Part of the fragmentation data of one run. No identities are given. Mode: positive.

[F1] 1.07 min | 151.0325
82.013:19 86.992:26 100.024:37 105.004:27 106.004:22 110.008:23 118.035:54 123.013:100 128.019:48 146.030:47

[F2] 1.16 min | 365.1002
90.976:11 114.997:13 154.909:12 185.067:11 203.052:16 212.842:6 262.039:11 346.907:11 365.105:100

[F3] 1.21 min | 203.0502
73.029:16 80.005:13 125.004:13 126.033:13 130.039:15 131.016:13 137.017:13 151.010:13 161.037:15 203.052:100

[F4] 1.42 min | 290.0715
98.975:15 110.974:17 127.040:15 155.028:32 161.028:20 168.035:17 191.038:60 199.024:21 200.044:100 234.995:27

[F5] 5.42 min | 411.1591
109.027:6 230.988:6 249.119:8 267.940:4 407.701:5 409.180:11 411.162:100

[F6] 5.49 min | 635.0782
225.996:10 300.990:10 301.980:23 316.002:26 343.997:100 345.005:48 464.009:10 482.031:30 483.045:26 497.053:11

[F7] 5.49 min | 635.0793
123.043:16 139.042:16 194.972:17 314.998:16 343.997:100 345.004:70 347.030:18 482.029:20 483.033:20 484.029:18

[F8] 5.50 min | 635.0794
252.853:15 301.983:15 343.999:100 345.002:80 346.009:21 366.986:14 482.028:46 483.037:29 497.056:14 500.047:13

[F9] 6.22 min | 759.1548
260.984:38 263.002:18 302.996:69 303.997:30 305.010:18 341.013:35 407.042:100 408.046:30 435.052:31 597.111:65

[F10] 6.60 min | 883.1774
151.038:14 152.046:8 153.018:100 259.060:11 271.060:28 272.069:10 287.049:12 303.048:8 393.100:7 409.091:44

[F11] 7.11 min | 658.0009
300.977:7 304.058:10 330.936:10 357.970:12 374.978:19 537.997:8 583.992:9 601.009:9 617.100:10 658.005:100

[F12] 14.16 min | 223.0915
65.040:15 94.034:8 107.050:6 121.037:32 124.947:5 132.956:7 149.022:100 149.050:5 150.023:7 190.997:6

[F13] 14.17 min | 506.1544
235.830:4 315.112:5 330.367:4 343.098:100 344.100:48 345.106:17 345.206:4 345.408:5 376.785:10 442.998:4

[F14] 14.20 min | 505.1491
105.028:5 260.168:6 315.100:7 330.086:4 342.909:4 343.097:100 344.100:41 344.751:4 345.109:21 352.130:5

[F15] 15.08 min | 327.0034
98.984:100 116.995:17 174.990:12 227.172:5

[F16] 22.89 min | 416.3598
109.118:12 123.081:22 149.025:16 151.075:100 152.080:13 191.108:12 205.156:15 308.185:13 325.043:17 416.362:19

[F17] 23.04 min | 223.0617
73.047:16 105.043:27 118.999:24 133.012:19 151.023:16 171.011:21 191.002:17 207.032:100 208.031:26 209.030:23

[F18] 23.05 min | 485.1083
89.005:12 89.057:17 107.067:10 133.085:30 178.114:8 241.161:8 284.175:19 359.304:8 366.964:9 485.111:100

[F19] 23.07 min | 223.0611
77.039:10 91.059:10 94.940:9 180.981:8 191.003:8 207.031:100 207.186:15 208.031:16 211.017:9 223.064:12

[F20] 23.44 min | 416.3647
95.047:7 122.074:10 149.021:11 150.066:8 151.075:100 212.090:8 214.104:9 219.140:10 287.139:12 416.362:15

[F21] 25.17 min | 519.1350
73.047:50 91.058:33 147.065:63 149.045:64 167.057:30 281.052:100 282.054:42 283.053:27 299.064:39 415.030:58

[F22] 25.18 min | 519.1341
73.048:95 91.056:38 147.066:79 149.043:54 207.031:30 221.085:30 281.053:100 299.062:41 326.966:33 415.034:40

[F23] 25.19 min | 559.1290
89.055:16 113.072:9 123.078:11 145.027:22 177.057:10 184.108:12 256.997:9 368.110:9 556.924:13 559.130:100

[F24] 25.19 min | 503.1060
73.047:18 147.065:74 149.045:25 151.039:18 281.052:100 282.054:15 283.049:17 299.060:31 416.034:16 503.111:18

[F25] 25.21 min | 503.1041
147.064:100 148.063:22 149.044:30 149.064:17 221.085:15 281.050:40 299.063:64 326.968:24 327.972:17 415.037:16

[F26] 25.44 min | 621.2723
106.074:14 109.100:15 475.200:21 475.225:15 475.283:15 561.252:16 562.252:17 593.279:15 594.285:15 621.270:100

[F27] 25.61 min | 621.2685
447.219:11 474.199:18 475.215:28 487.208:10 501.232:12 533.263:10 561.258:38 562.257:20 592.273:8 621.273:100

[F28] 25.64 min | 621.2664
447.219:12 474.206:11 475.217:12 501.229:11 533.259:15 534.260:13 561.249:100 562.254:35 563.250:9 621.270:89

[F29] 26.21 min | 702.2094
91.058:47 223.063:59 266.996:59 281.051:61 285.007:40 299.063:40 341.015:65 355.070:97 371.104:100 372.107:49

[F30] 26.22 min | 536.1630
73.047:29 147.065:45 149.045:34 281.052:100 282.052:25 282.280:42 299.062:58 326.964:22 415.040:22 503.104:41

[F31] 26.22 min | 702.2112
73.047:100 223.063:61 266.996:46 281.048:41 297.079:32 355.071:82 371.101:88 372.098:39 429.087:25 445.118:42

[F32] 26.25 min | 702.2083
73.046:61 223.064:62 266.998:33 281.050:56 299.064:33 341.016:31 355.069:77 371.103:100 372.101:27 445.120:52

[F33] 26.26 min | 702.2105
73.046:66 223.063:80 266.999:54 281.051:40 341.019:38 355.069:61 371.101:100 372.100:30 429.088:34 445.119:43

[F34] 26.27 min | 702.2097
73.046:46 147.066:35 223.063:81 266.998:48 281.051:53 341.020:37 355.070:78 371.102:100 429.090:31 445.121:49

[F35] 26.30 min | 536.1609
73.046:35 91.057:19 147.066:58 149.046:28 167.055:20 281.051:100 282.052:29 282.280:37 299.061:60 503.106:26

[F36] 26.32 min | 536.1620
73.047:46 147.065:49 149.045:22 221.085:19 281.050:100 283.050:19 299.061:39 326.969:16 415.036:19 503.112:21

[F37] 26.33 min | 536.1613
73.047:46 147.065:43 149.045:37 167.056:19 281.052:100 282.281:29 283.047:20 299.063:40 300.063:19 503.107:35

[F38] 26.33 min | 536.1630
73.046:31 147.065:47 149.046:23 167.055:15 281.052:100 282.050:21 282.279:26 299.061:41 326.964:27 503.107:34

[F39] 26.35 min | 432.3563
123.081:4 150.067:4 151.075:100 152.078:9 177.091:5 191.108:14 205.122:4 432.359:14

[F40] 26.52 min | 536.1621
73.047:49 91.056:19 147.065:52 149.045:38 281.051:100 282.054:18 282.279:25 299.061:50 300.062:20 503.107:28

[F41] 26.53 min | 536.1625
73.046:32 147.065:58 149.045:36 167.055:28 281.051:100 282.052:30 282.280:31 299.061:52 300.062:17 503.109:35

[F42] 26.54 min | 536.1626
73.047:38 147.065:40 149.045:34 281.051:100 282.052:28 282.278:40 299.063:45 415.035:23 503.109:34 505.110:16

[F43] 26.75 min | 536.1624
73.046:35 147.065:23 149.045:21 281.051:44 281.296:23 282.278:100 283.281:22 299.062:40 299.306:20 503.110:27

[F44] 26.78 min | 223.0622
45.015:32 95.062:22 118.997:17 133.012:13 178.958:19 190.998:20 207.032:100 207.185:14 208.031:32 209.012:16

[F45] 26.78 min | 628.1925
73.046:69 207.032:39 223.063:98 267.000:52 281.051:49 299.061:20 355.068:55 356.072:25 371.101:100 372.104:23

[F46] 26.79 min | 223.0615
73.045:18 95.060:27 133.014:19 137.007:19 151.023:36 164.988:17 191.001:31 207.034:100 208.032:22 209.013:18

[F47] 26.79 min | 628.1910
73.047:74 207.032:25 223.063:92 266.999:47 281.050:58 299.061:23 355.070:45 371.102:100 372.103:27 445.120:25

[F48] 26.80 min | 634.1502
45.035:14 73.047:12 223.061:12 227.073:11 270.002:19 288.018:12 297.082:13 373.106:19 374.100:20 634.152:100

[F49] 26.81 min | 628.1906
73.047:72 207.032:35 223.063:83 225.042:30 266.999:53 281.051:69 297.082:32 355.070:47 371.100:100 372.101:34

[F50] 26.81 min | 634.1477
46.065:15 89.070:12 135.081:13 168.053:10 223.062:18 225.058:16 268.998:12 269.996:11 374.107:20 634.153:100

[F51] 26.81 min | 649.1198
391.174:6 431.436:5 479.239:7 647.586:7 649.125:100

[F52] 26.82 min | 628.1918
73.047:52 207.033:27 223.063:72 267.000:36 281.050:39 299.061:19 355.071:40 371.101:100 372.102:26 445.122:26

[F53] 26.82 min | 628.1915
73.047:46 207.031:30 223.063:92 266.999:48 281.051:63 285.008:23 299.061:22 355.069:56 371.101:100 372.101:31

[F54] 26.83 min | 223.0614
73.047:40 95.060:8 133.013:12 151.025:10 160.954:12 191.000:13 191.999:14 207.032:100 208.035:14 209.012:10

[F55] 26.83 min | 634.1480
93.074:12 209.030:23 223.063:12 282.043:16 283.046:27 357.072:21 359.065:20 373.102:14 375.102:30 634.151:100

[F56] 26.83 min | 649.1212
87.044:9 145.068:8 176.141:5 280.026:10 311.060:6 333.275:6 394.122:7 594.319:6 647.436:7 649.122:100

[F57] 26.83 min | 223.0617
73.047:18 91.058:9 118.997:16 133.013:16 151.025:8 175.978:10 191.004:9 207.031:100 208.034:19 209.014:13

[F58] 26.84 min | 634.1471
73.048:9 75.044:10 149.045:8 281.053:9 285.048:9 356.070:8 357.078:8 373.099:14 375.092:9 634.151:100

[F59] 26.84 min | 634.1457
73.045:19 147.063:13 149.073:13 210.024:14 227.041:17 269.994:15 359.066:15 362.027:19 374.098:14 634.153:100

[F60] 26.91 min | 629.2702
91.058:13 223.061:26 266.998:12 281.047:13 285.008:12 341.020:12 355.072:18 371.100:32 372.101:19 629.279:100

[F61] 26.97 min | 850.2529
73.047:16 223.062:20 267.000:33 281.052:22 299.066:16 341.021:21 343.015:16 355.070:100 371.102:47 372.104:18

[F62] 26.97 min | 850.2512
147.065:23 223.065:19 267.000:22 281.050:40 341.020:34 355.071:100 356.072:33 359.027:28 371.105:45 445.117:27

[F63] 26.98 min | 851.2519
73.047:22 223.064:32 281.052:34 341.017:32 355.071:100 356.070:43 357.065:25 371.101:35 429.091:21 445.119:22

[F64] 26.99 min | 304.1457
87.046:8 184.058:8 193.076:14 194.079:14 206.084:9 207.092:9 235.125:11 237.120:100 244.128:38 258.130:18

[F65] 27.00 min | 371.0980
73.046:100 91.059:45 138.087:11 149.048:12 154.058:11 248.989:16 265.022:12 267.001:19 285.013:11 355.072:13

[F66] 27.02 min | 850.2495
223.063:42 267.000:39 281.051:38 341.019:29 355.070:100 356.070:27 359.026:23 371.103:42 372.100:25 445.123:23

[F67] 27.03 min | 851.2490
223.063:25 267.000:25 281.053:40 341.017:29 355.069:100 356.071:34 357.068:17 371.100:56 372.102:21 445.120:20

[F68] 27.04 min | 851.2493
73.046:22 223.064:28 281.050:36 299.064:21 341.016:34 342.017:23 355.071:100 356.071:30 359.027:23 371.100:45

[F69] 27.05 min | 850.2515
73.047:16 223.062:35 267.000:21 281.051:31 341.015:30 355.070:100 356.070:25 371.100:39 372.101:20 445.119:16

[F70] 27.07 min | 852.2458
73.046:27 223.064:29 281.049:26 299.060:24 341.017:29 355.070:100 356.071:50 357.068:25 371.101:53 372.102:31

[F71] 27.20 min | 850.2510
207.029:23 223.065:33 281.050:30 299.062:20 341.018:21 343.014:23 355.069:100 356.074:33 359.035:23 371.099:46

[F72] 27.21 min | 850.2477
147.064:24 223.059:49 266.997:38 299.061:27 355.070:100 356.069:41 357.067:30 371.099:47 372.104:20 373.092:21

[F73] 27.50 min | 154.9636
71.929:100 89.940:28 90.946:13 95.973:12 112.953:12 115.940:27 120.960:12 125.964:17 148.975:33 151.960:14

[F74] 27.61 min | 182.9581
56.943:20 67.934:12 97.969:100 111.086:14 111.967:14 113.962:19 131.974:48 141.956:22 151.970:12 155.070:12

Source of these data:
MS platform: Bruker Daltonics maXis series
Method: diluted 1:10 injection, positive mode
Run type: pooled QC
Data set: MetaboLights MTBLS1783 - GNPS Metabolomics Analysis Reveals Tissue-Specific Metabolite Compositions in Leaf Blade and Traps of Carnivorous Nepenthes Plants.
